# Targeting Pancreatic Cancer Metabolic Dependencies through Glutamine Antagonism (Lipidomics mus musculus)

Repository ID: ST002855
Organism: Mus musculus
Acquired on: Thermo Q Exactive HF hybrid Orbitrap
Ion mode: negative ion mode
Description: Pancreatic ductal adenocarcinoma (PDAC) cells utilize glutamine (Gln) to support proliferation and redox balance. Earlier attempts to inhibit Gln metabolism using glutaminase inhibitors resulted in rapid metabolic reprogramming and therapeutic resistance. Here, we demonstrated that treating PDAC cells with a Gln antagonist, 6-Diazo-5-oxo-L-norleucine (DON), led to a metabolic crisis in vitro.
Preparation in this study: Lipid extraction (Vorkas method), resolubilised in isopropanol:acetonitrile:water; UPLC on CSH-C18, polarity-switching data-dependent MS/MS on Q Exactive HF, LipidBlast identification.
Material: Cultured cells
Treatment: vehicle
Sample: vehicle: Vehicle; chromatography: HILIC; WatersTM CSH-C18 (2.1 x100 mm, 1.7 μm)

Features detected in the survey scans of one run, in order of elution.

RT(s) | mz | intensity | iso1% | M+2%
1181 | 371.1719 | 1.7e4 | - | -
1181 | 508.2770 | 1.7e4 | - | -
1181 | 455.2509 | 1.7e4 | - | -
1181 | 468.2457 | 1.7e4 | - | -
1181 | 433.2087 | 1.7e4 | - | -
1181 | 462.2718 | 1.7e4 | - | -
1181 | 352.2347 | 1.7e4 | - | -
1181 | 373.1985 | 1.7e4 | - | -
1181 | 397.2449 | 1.7e4 | - | -
1181 | 401.2190 | 1.6e4 | - | -
1181 | 479.2506 | 1.6e4 | - | -
1181 | 375.2143 | 1.6e4 | - | -
1181 | 452.2146 | 1.6e4 | - | -
1181 | 356.1723 | 1.6e4 | - | -
1181 | 490.2667 | 1.6e4 | - | -
1181 | 480.2459 | 1.6e4 | - | -
1181 | 496.2772 | 1.6e4 | - | -
1181 | 430.2093 | 1.6e4 | - | -
1181 | 492.2823 | 1.6e4 | - | -
1181 | 408.1882 | 1.6e4 | - | -
1181 | 366.1774 | 1.6e4 | - | -
1181 | 379.2708 | 1.6e4 | - | -
1181 | 395.2655 | 1.6e4 | - | -
1181 | 419.2408 | 1.6e4 | - | -
1181 | 447.2720 | 1.6e4 | - | -
1181 | 391.2094 | 1.6e4 | - | -
1181 | 420.1884 | 1.6e4 | - | -
1181 | 451.2197 | 1.6e4 | - | -
1181 | 449.2766 | 1.6e4 | - | -
1181 | 389.2301 | 1.6e4 | - | -
1181 | 421.2200 | 1.6e4 | - | -
1181 | 441.2350 | 1.5e4 | - | -
1181 | 446.2768 | 1.5e4 | - | -
1181 | 408.2610 | 1.5e4 | - | -
1181 | 432.2611 | 1.5e4 | - | -
1181 | 371.2083 | 1.5e4 | - | -
1181 | 391.1617 | 1.5e4 | - | -
1181 | 370.2242 | 1.5e4 | - | -
1181 | 410.2403 | 1.5e4 | - | -
1181 | 497.2614 | 1.5e4 | - | -
1181 | 365.1459 | 1.5e4 | - | -
1181 | 419.2660 | 1.5e4 | - | -
1181 | 454.2665 | 1.5e4 | - | -
1181 | 355.1772 | 1.5e4 | - | -
1181 | 405.2250 | 1.5e4 | - | -
1181 | 350.2191 | 1.5e4 | - | -
1181 | 482.2615 | 1.5e4 | - | -
1181 | 469.2663 | 1.5e4 | - | -
1181 | 392.2663 | 1.5e4 | - | -
1181 | 460.2561 | 1.5e4 | - | -
1181 | 416.1935 | 1.5e4 | - | -
1181 | 453.2716 | 1.4e4 | - | -
1181 | 362.1464 | 1.4e4 | - | -
1181 | 479.2871 | 1.4e4 | - | -
1181 | 437.2037 | 1.4e4 | - | -
1181 | 425.2039 | 1.4e4 | - | -
1181 | 493.2664 | 1.4e4 | - | -
1181 | 465.2350 | 1.4e4 | - | -
1181 | 438.1989 | 1.4e4 | - | -
1181 | 387.1669 | 1.4e4 | - | -
1181 | 374.2555 | 1.4e4 | - | -
1181 | 396.1882 | 1.4e4 | - | -
1181 | 401.1826 | 1.4e4 | - | -
1181 | 451.2304 | 1.4e4 | - | -
1181 | 467.2869 | 1.4e4 | - | -
1181 | 376.1620 | 1.4e4 | - | -
1181 | 440.2507 | 1.4e4 | - | -
1181 | 409.2814 | 1.4e4 | - | -
1181 | 406.1725 | 1.4e4 | - | -
1181 | 396.2244 | 1.4e4 | - | -
1181 | 464.2871 | 1.4e4 | - | -
1181 | 463.2669 | 1.4e4 | - | -
1181 | 478.2301 | 1.4e4 | - | -
1181 | 450.1988 | 1.4e4 | - | -
1181 | 353.1460 | 1.4e4 | - | -
1181 | 440.2144 | 1.4e4 | - | -
1181 | 384.2035 | 1.4e4 | - | -
1181 | 426.1991 | 1.4e4 | - | -
1181 | 383.1931 | 1.4e4 | - | -
1181 | 361.2603 | 1.4e4 | - | -
1181 | 403.2094 | 1.4e4 | - | -
1181 | 417.2252 | 1.3e4 | - | -
1181 | 417.2505 | 1.3e4 | - | -
1181 | 508.2406 | 1.3e4 | - | -
1181 | 482.2252 | 1.3e4 | - | -
1181 | 437.2764 | 1.3e4 | - | -
1181 | 511.2768 | 1.3e4 | - | -
1181 | 427.2194 | 1.3e4 | - | -
1181 | 464.2143 | 1.3e4 | - | -
1181 | 449.2510 | 1.3e4 | - | -
1181 | 492.2458 | 1.3e4 | - | -
1181 | 373.1511 | 1.3e4 | - | -
1181 | 510.2927 | 1.3e4 | - | -
1181 | 431.2405 | 1.3e4 | - | -
1181 | 461.2514 | 1.3e4 | - | -
1181 | 476.2873 | 1.3e4 | - | -
1181 | 391.2710 | 1.3e4 | - | -
1181 | 377.1460 | 1.3e4 | - | -
1181 | 495.2821 | 1.3e4 | - | -
1181 | 491.2507 | 1.3e4 | - | -
1181 | 469.2300 | 1.3e4 | - | -
1181 | 416.2663 | 1.3e4 | - | -
1181 | 407.2042 | 1.3e4 | - | -
1181 | 538.2879 | 1.3e4 | - | -
1181 | 498.2565 | 1.3e4 | - | -
1181 | 461.2404 | 1.3e4 | - | -
1181 | 354.1930 | 1.3e4 | - | -
1181 | 402.1777 | 1.2e4 | - | -
1181 | 414.2507 | 1.2e4 | - | -
1181 | 471.2456 | 1.2e4 | - | -
1181 | 429.2249 | 1.2e4 | - | -
1181 | 465.2460 | 1.2e4 | - | -
1181 | 371.1829 | 1.2e4 | - | -
1181 | 379.2088 | 1.2e4 | - | -
1181 | 425.2766 | 1.2e4 | - | -
1181 | 361.1987 | 1.2e4 | - | -
1181 | 357.2291 | 1.2e4 | - | -
1181 | 391.2458 | 1.2e4 | - | -
1181 | 363.2143 | 1.2e4 | - | -
1181 | 444.2613 | 1.2e4 | - | -
1181 | 358.1515 | 1.2e4 | - | -
1181 | 455.2144 | 1.2e4 | - | -
1181 | 433.2561 | 1.2e4 | - | -
1181 | 510.2562 | 1.2e4 | - | -
1181 | 470.2613 | 1.2e4 | - | -
1181 | 520.2769 | 1.2e4 | - | -
1181 | 479.2618 | 1.2e4 | - | -
1181 | 468.2820 | 1.2e4 | - | -
1181 | 506.2979 | 1.2e4 | - | -
1181 | 388.1622 | 1.2e4 | - | -
1181 | 496.2409 | 1.2e4 | - | -
1181 | 422.2769 | 1.2e4 | - | -
1181 | 483.2457 | 1.2e4 | - | -
1181 | 377.1935 | 1.2e4 | - | -
1181 | 442.2301 | 1.2e4 | - | -
1181 | 444.2255 | 1.2e4 | - | -
1181 | 411.1879 | 1.2e4 | - | -
1181 | 524.2721 | 1.2e4 | - | -
1181 | 428.2299 | 1.2e4 | - | -
1181 | 435.2350 | 1.1e4 | - | -
1181 | 437.2145 | 1.1e4 | - | -
1181 | 447.2354 | 1.1e4 | - | -
1181 | 363.1776 | 1.1e4 | - | -
1181 | 424.1833 | 1.1e4 | - | -
1181 | 526.2512 | 1.1e4 | - | -
1181 | 419.2044 | 1.1e4 | - | -
1181 | 423.1884 | 1.1e4 | - | -
1181 | 456.2458 | 1.1e4 | - | -
1181 | 351.1303 | 1.1e4 | - | -
1181 | 461.2873 | 1.1e4 | - | -
1181 | 435.1992 | 1.1e4 | - | -
1181 | 423.2352 | 1.1e4 | - | -
1181 | 505.2776 | 1.1e4 | - | -
1181 | 477.2461 | 1.1e4 | - | -
1181 | 448.2925 | 1.1e4 | - | -
1181 | 493.2775 | 1.1e4 | - | -
1181 | 465.2823 | 1.1e4 | - | -
1181 | 484.2408 | 1.1e4 | - | -
1181 | 446.2044 | 1.1e4 | - | -
1181 | 352.1619 | 1.1e4 | - | -
1181 | 426.2353 | 1.1e4 | - | -
1181 | 463.2300 | 1.1e4 | - | -
1181 | 393.1883 | 1.1e4 | - | -
1181 | 359.1356 | 1.1e4 | - | -
1181 | 385.1985 | 1.1e4 | - | -
1181 | 475.2669 | 1.1e4 | - | -
1181 | 451.2669 | 1.1e4 | - | -
1181 | 427.2555 | 1.1e4 | - | -
1181 | 409.1724 | 1.1e4 | - | -
1181 | 428.2144 | 1.1e4 | - | -
1181 | 525.2924 | 1.1e4 | - | -
1181 | 489.2826 | 1.0e4 | - | -
1181 | 499.2771 | 1.0e4 | - | -
1181 | 540.2672 | 1.0e4 | - | -
1181 | 363.2760 | 1.0e4 | - | -
1181 | 443.2407 | 1.0e4 | - | -
1181 | 534.2929 | 9.9e3 | - | -
1181 | 488.2513 | 9.7e3 | - | -
1181 | 417.1889 | 9.7e3 | - | -
1181 | 432.1887 | 9.7e3 | - | -
1181 | 405.2614 | 9.6e3 | - | -
1181 | 445.2561 | 9.6e3 | - | -
1181 | 374.1463 | 9.6e3 | - | -
1181 | 418.2819 | 9.6e3 | - | -
1181 | 405.1887 | 9.5e3 | - | -
1181 | 432.2358 | 9.5e3 | - | -
1181 | 501.2564 | 9.5e3 | - | -
1181 | 467.2617 | 9.4e3 | - | -
1181 | 413.2304 | 9.3e3 | - | -
1181 | 401.1935 | 9.2e3 | - | -
1181 | 485.2613 | 9.1e3 | - | -
1181 | 509.2724 | 9.1e3 | - | -
1181 | 409.2196 | 9.0e3 | - | -
1181 | 415.2196 | 9.0e3 | - | -
1181 | 524.2356 | 8.9e3 | - | -
1181 | 422.1677 | 8.8e3 | - | -
1181 | 368.2084 | 8.4e3 | - | -
1182 | 387.2033 | 2.6e4 | - | -
1182 | 394.2088 | 2.3e4 | - | -
1182 | 403.1980 | 2.1e4 | - | -
